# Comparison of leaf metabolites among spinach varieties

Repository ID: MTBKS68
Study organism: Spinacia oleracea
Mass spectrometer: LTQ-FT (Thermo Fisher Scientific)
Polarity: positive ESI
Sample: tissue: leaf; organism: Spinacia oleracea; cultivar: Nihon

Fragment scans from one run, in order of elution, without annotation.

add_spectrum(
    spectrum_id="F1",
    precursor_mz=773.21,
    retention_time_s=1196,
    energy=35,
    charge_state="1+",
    peak_mz=np.array([302.08, 317.15, 359.16, 449.21, 461.23, 479.12, 491.19, 611.06, 640.29, 641.00]),
    h=np.array([0.07, 1.00, 0.07, 0.11, 0.03, 0.10, 0.03, 0.10, 0.03, 0.18])
)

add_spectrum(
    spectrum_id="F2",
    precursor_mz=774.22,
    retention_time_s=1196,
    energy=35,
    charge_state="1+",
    peak_mz=np.array([302.03, 303.07, 317.02, 318.05, 359.02, 360.22, 449.27, 450.14, 479.03, 480.04, 546.44, 578.38, 579.20, 598.34, 611.11, 612.08, 641.00, 642.07, 735.76, 755.15, 756.18, 757.87]),
    h=np.array([0.19, 0.08, 1.00, 0.84, 0.29, 0.11, 0.20, 0.10, 0.23, 0.10, 0.05, 0.06, 0.08, 0.43, 0.17, 0.21, 0.08, 0.20, 0.08, 0.08, 0.14, 0.12])
)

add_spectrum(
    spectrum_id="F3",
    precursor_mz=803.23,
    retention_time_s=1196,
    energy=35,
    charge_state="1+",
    peak_mz=np.array([332.19, 347.13, 389.07, 479.04, 491.26, 509.08, 670.89]),
    h=np.array([0.09, 1.00, 0.12, 0.12, 0.04, 0.09, 0.08])
)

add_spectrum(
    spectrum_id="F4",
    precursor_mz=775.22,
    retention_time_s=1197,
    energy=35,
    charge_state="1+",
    peak_mz=np.array([304.20, 317.10, 318.08, 319.21, 350.29, 469.34, 548.62, 553.77, 567.12, 580.09, 598.36, 599.30, 610.79, 612.32, 613.10, 642.85, 666.23, 732.45, 740.98, 753.77, 756.85, 760.51]),
    h=np.array([0.12, 0.62, 1.00, 0.72, 0.17, 0.13, 0.16, 0.12, 0.16, 0.11, 0.36, 0.17, 0.16, 0.11, 0.27, 0.22, 0.12, 0.20, 0.15, 0.27, 0.12, 0.20])
)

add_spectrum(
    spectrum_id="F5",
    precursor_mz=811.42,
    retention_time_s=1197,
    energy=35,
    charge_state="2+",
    peak_mz=np.array([308.23, 665.85, 666.54, 680.22, 681.02, 722.80, 723.62, 727.77, 736.77, 737.42, 788.50, 793.22, 793.94, 994.54, 995.51, 1065.46, 1066.44, 1164.61, 1165.57, 1166.56, 1221.73, 1222.57]),
    h=np.array([0.03, 0.04, 0.18, 0.59, 0.15, 0.09, 0.07, 0.03, 1.00, 0.29, 0.25, 0.04, 0.11, 0.04, 0.03, 0.04, 0.08, 0.09, 0.19, 0.07, 0.05, 0.10])
)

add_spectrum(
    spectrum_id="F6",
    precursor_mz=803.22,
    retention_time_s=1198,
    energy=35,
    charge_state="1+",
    peak_mz=np.array([317.20, 331.25, 332.08, 347.09, 389.17, 479.08, 491.12, 508.98, 520.98, 640.99, 670.60, 671.37, 729.45]),
    h=np.array([0.04, 0.05, 0.21, 1.00, 0.25, 0.33, 0.05, 0.15, 0.03, 0.13, 0.12, 0.05, 0.08])
)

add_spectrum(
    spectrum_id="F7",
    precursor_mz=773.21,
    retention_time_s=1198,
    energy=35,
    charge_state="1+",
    peak_mz=np.array([302.14, 317.19, 359.02, 448.90, 479.02, 597.44, 611.03, 640.47, 641.08]),
    h=np.array([0.07, 1.00, 0.10, 0.10, 0.08, 0.03, 0.05, 0.04, 0.10])
)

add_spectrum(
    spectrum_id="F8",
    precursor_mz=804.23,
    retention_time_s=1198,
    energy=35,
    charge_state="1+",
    peak_mz=np.array([331.13, 332.18, 333.22, 347.11, 348.19, 389.25, 390.17, 479.08, 480.16, 509.08, 640.92, 641.95, 670.79, 671.86, 672.98, 729.93, 786.40]),
    h=np.array([0.03, 0.12, 0.04, 1.00, 0.33, 0.15, 0.06, 0.18, 0.07, 0.06, 0.07, 0.06, 0.10, 0.04, 0.04, 0.03, 0.05])
)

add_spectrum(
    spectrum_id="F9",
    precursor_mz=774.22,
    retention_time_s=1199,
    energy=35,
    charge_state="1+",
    peak_mz=np.array([285.04, 302.19, 317.14, 318.07, 350.21, 355.05, 449.29, 462.06, 478.72, 480.32, 554.47, 570.46, 580.63, 598.43, 611.21, 611.87, 641.90, 675.90, 714.79, 722.75, 745.81, 756.16]),
    h=np.array([0.07, 0.12, 1.00, 0.73, 0.12, 0.05, 0.12, 0.08, 0.07, 0.06, 0.15, 0.10, 0.13, 0.63, 0.15, 0.07, 0.14, 0.12, 0.58, 0.11, 0.29, 0.10])
)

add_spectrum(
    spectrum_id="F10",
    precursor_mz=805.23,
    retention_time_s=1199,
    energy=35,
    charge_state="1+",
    peak_mz=np.array([331.19, 332.04, 334.19, 347.13, 348.11, 349.16, 389.14, 390.03, 391.13, 479.05, 480.27, 481.23, 510.05, 534.02, 641.16, 643.01, 672.87, 684.22, 709.86, 730.23, 763.12, 791.75]),
    h=np.array([0.08, 0.15, 0.11, 1.00, 0.77, 0.65, 0.15, 0.23, 0.14, 0.12, 0.12, 0.27, 0.11, 0.07, 0.12, 0.37, 0.45, 0.12, 0.08, 0.08, 0.12, 0.18])
)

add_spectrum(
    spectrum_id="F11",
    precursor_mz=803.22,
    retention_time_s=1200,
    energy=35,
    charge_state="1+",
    peak_mz=np.array([317.16, 331.16, 332.08, 347.06, 359.20, 389.18, 478.49, 479.15, 491.22, 508.94, 641.01, 670.88, 766.70]),
    h=np.array([0.03, 0.03, 0.17, 1.00, 0.05, 0.38, 0.05, 0.40, 0.06, 0.16, 0.13, 0.13, 0.04])
)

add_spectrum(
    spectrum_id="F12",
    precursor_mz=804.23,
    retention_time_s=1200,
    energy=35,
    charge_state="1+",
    peak_mz=np.array([332.14, 347.10, 348.21, 389.10, 479.16, 480.19, 491.10, 508.96, 640.94, 670.86]),
    h=np.array([0.10, 1.00, 0.05, 0.14, 0.18, 0.04, 0.04, 0.09, 0.10, 0.07])
)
